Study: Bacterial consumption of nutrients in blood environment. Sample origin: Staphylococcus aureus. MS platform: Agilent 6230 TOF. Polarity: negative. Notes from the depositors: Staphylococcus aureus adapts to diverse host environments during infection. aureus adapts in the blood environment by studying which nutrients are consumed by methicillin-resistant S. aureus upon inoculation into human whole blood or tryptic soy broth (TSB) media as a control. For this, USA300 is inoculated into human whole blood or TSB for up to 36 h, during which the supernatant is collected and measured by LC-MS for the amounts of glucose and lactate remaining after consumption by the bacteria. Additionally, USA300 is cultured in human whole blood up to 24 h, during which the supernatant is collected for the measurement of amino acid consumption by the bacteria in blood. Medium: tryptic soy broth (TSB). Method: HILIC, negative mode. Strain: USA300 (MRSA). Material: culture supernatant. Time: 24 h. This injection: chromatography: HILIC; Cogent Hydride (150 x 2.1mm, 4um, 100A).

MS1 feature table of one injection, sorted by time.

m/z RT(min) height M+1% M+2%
854.743 7.26 5.7e3 - -
602.863 7.28 5.6e3 - -
267.017 7.28 5.4e3 - -
382.928 7.29 1.2e4 - -
450.916 7.29 9.3e3 - -
534.876 7.29 8.7e3 - -
618.837 7.29 6.9e3 - -
686.824 7.29 5.9e3 - -
215.006 7.31 3.7e4 8 -
199.032 7.31 3.6e4 11 -
298.968 7.31 1.3e4 - -
702.797 7.31 6.7e3 - -
550.850 7.31 5.7e3 - -
301.056 7.31 5.6e3 - -
786.755 7.31 5.5e3 - -
366.955 7.33 9.5e3 - -
282.994 7.34 1.3e4 - -
466.890 7.34 8.0e3 - -
201.087 7.34 6.9e3 - -
1022.655 7.38 5.7e3 - -
182.049 7.43 7.4e3 - -
963.102 7.44 1.4e4 36 34
1047.065 7.44 8.2e3 54 -
701.193 7.44 7.1e3 30 40
665.214 7.46 3.0e4 30 12
879.142 7.46 2.3e4 37 26
779.206 7.48 1.6e4 33 14
863.167 7.48 1.5e4 35 22
947.129 7.48 1.1e4 48 33
785.153 7.48 5.5e3 - -
1115.051 7.48 5.3e3 - -
1031.090 7.49 8.5e3 43 43
213.047 7.63 8.5e3 - -
145.060 7.64 1.7e4 - -
345.176 7.64 7.5e3 - -
770.701 7.68 5.6e3 - -
280.907 7.69 3.2e4 - -
450.829 7.69 7.0e3 - -
1021.638 7.71 7.1e3 - -
836.688 7.71 6.9e3 - -
1037.993 7.71 5.9e3 - -
1022.598 7.73 6.0e3 - -
652.373 7.74 9.8e3 37 -
301.001 7.76 7.3e3 - -
936.624 7.76 5.3e3 - -
1038.007 7.76 5.2e3 - -
420.152 7.78 9.0e3 - -
768.701 7.81 9.0e3 - -
753.378 7.84 5.2e3 - -
791.333 7.86 6.1e3 - -
309.131 7.86 5.9e3 - -
532.791 7.88 1.8e4 - -
616.753 7.88 1.3e4 20 -
852.662 7.88 8.7e3 - -
380.843 7.93 2.3e4 - -
214.918 7.93 8.7e3 - -
870.638 7.93 5.2e3 - -
1021.634 7.94 7.7e3 - -
650.387 7.98 4.5e4 37 -
734.348 7.98 1.9e4 39 -
129.965 7.98 9.2e3 - -
718.374 7.98 7.9e3 43 -
388.154 7.98 7.9e3 - -
702.714 7.98 6.5e3 - -
818.310 7.99 5.4e3 - -
849.375 8.01 8.7e3 49 28
154.974 8.01 5.5e3 - -
382.841 8.03 9.1e3 - -
811.420 8.03 8.1e3 43 -
800.651 8.03 5.3e3 - -
1021.651 8.04 7.7e3 - -
786.676 8.04 5.8e3 - -
464.804 8.06 1.6e4 - -
281.124 8.06 8.6e3 - -
868.637 8.06 7.2e3 - -
700.714 8.08 1.1e4 - -
632.727 8.08 9.2e3 - -
784.676 8.08 8.9e3 - -
716.689 8.08 7.2e3 25 -
298.880 8.09 7.9e3 - -
296.881 8.13 3.2e4 - -
192.076 8.13 1.2e4 - -
606.725 8.13 5.5e3 - -
426.235 8.14 2.8e4 26 -
548.766 8.14 1.1e4 - -
1098.560 8.14 6.5e3 - -
1022.579 8.16 5.9e3 - -
610.152 8.16 5.3e3 - -
442.230 8.18 3.8e4 - -
526.191 8.18 1.3e4 28 -
510.205 8.18 9.7e3 - -
313.096 8.18 7.8e3 29 -
534.790 8.18 7.3e3 - -
550.765 8.18 6.0e3 - -
90.147 8.18 5.7e3 - -
130.957 8.21 2.6e4 - -
367.075 8.21 7.1e3 - -
522.763 8.21 5.7e3 - -
454.776 8.21 5.2e3 - -
443.232 8.23 9.5e3 - -
306.072 8.24 7.6e3 - -
370.814 8.24 5.8e3 - -
251.099 8.24 5.6e3 - -
704.304 8.26 2.1e4 37 18
299.087 8.26 1.5e4 - -
218.932 8.31 3.6e4 - -
354.840 8.31 5.5e3 - -
202.891 8.33 7.1e3 - -
438.802 8.33 5.4e3 - -
216.933 8.34 4.5e4 - -
696.392 8.34 6.1e3 - -
187.107 8.36 1.3e4 - -
120.927 8.39 9.0e3 - -
220.933 8.43 9.1e3 - -
198.945 8.46 8.3e3 - -
118.930 8.51 2.1e4 - -
412.219 8.51 2.0e4 - -
420.150 8.53 5.2e3 - -
286.853 8.54 6.5e3 - -
241.080 8.56 8.5e3 - -
173.092 8.58 3.9e4 - -
413.221 8.58 5.5e3 - -
1021.677 8.59 7.3e3 - -
287.085 8.59 6.9e3 - -
270.879 8.59 5.7e3 - -
182.988 8.61 5.9e3 - -
650.515 8.64 1.4e4 - -
220.938 8.64 7.8e3 - -
1038.006 8.64 5.9e3 - -
621.200 8.66 6.4e3 34 -
649.512 8.71 2.9e4 - -
174.088 8.71 2.1e4 - -
685.359 8.71 7.8e3 - -
1141.764 8.71 6.7e3 75 -
90.149 8.71 6.2e3 - -
136.982 8.74 6.7e3 - -
756.296 8.76 2.4e4 44 -
428.215 8.76 7.6e3 - -
341.181 8.76 6.5e3 - -
668.345 8.76 6.4e3 55 -
551.318 8.76 5.6e3 43 -
568.309 8.76 5.4e3 46 -
746.268 8.76 5.2e3 45 61
266.933 8.78 7.6e3 - -
220.073 8.78 5.2e3 - -
827.269 8.79 5.3e3 41 -
672.335 8.81 2.5e4 40 -
228.097 8.81 2.4e4 16 -
252.145 8.81 2.3e4 - -
526.156 8.82 1.2e4 31 16
90.153 8.82 6.2e3 - -
489.205 8.84 6.9e3 - -
610.116 8.84 5.4e3 - -
111.879 8.86 5.3e3 - -
740.323 8.87 1.2e4 - -
488.199 8.89 2.7e4 - -
481.135 8.89 9.9e3 23 -
232.092 8.89 6.3e3 - -
257.938 8.94 5.5e3 - -
519.241 8.96 9.3e3 - -
296.090 8.96 7.7e3 - -
510.182 8.96 7.2e3 - -
1037.997 8.96 6.7e3 - -
154.037 8.96 5.7e3 - -
86.987 8.97 5.6e3 - -
331.002 8.99 1.5e4 - -
282.036 8.99 8.7e3 - -
298.009 8.99 7.6e3 - -
394.066 8.99 6.6e3 - -
574.318 8.99 5.3e3 - -
326.077 9.01 9.1e3 - -
284.131 9.01 7.0e3 - -
182.988 9.01 6.2e3 - -
129.974 9.02 1.2e4 - -
608.340 9.02 8.2e3 35 -
677.544 9.02 7.8e3 - -
136.986 9.02 7.1e3 - -
111.888 9.02 6.2e3 - -
332.921 9.02 5.3e3 - -
224.076 9.04 3.0e4 17 14
805.354 9.04 1.3e4 48 27
765.307 9.04 6.3e3 44 -
186.917 9.06 6.9e3 - -
394.062 9.06 6.0e3 - -
240.087 9.06 5.4e3 - -
310.102 9.07 1.4e4 - -
791.339 9.07 1.4e4 46 21
234.102 9.07 8.6e3 - -
196.025 9.07 5.6e3 - -
208.082 9.07 5.6e3 - -
775.344 9.09 1.7e4 47 18
323.131 9.09 6.4e3 - -
86.986 9.09 5.5e3 - -
406.193 9.11 2.0e4 - -
276.069 9.12 1.0e4 - -
378.092 9.12 7.9e3 - -
127.013 9.12 6.3e3 - -
89.024 9.14 2.9e4 - -
374.132 9.14 2.3e4 22 -
253.093 9.14 1.8e4 - -
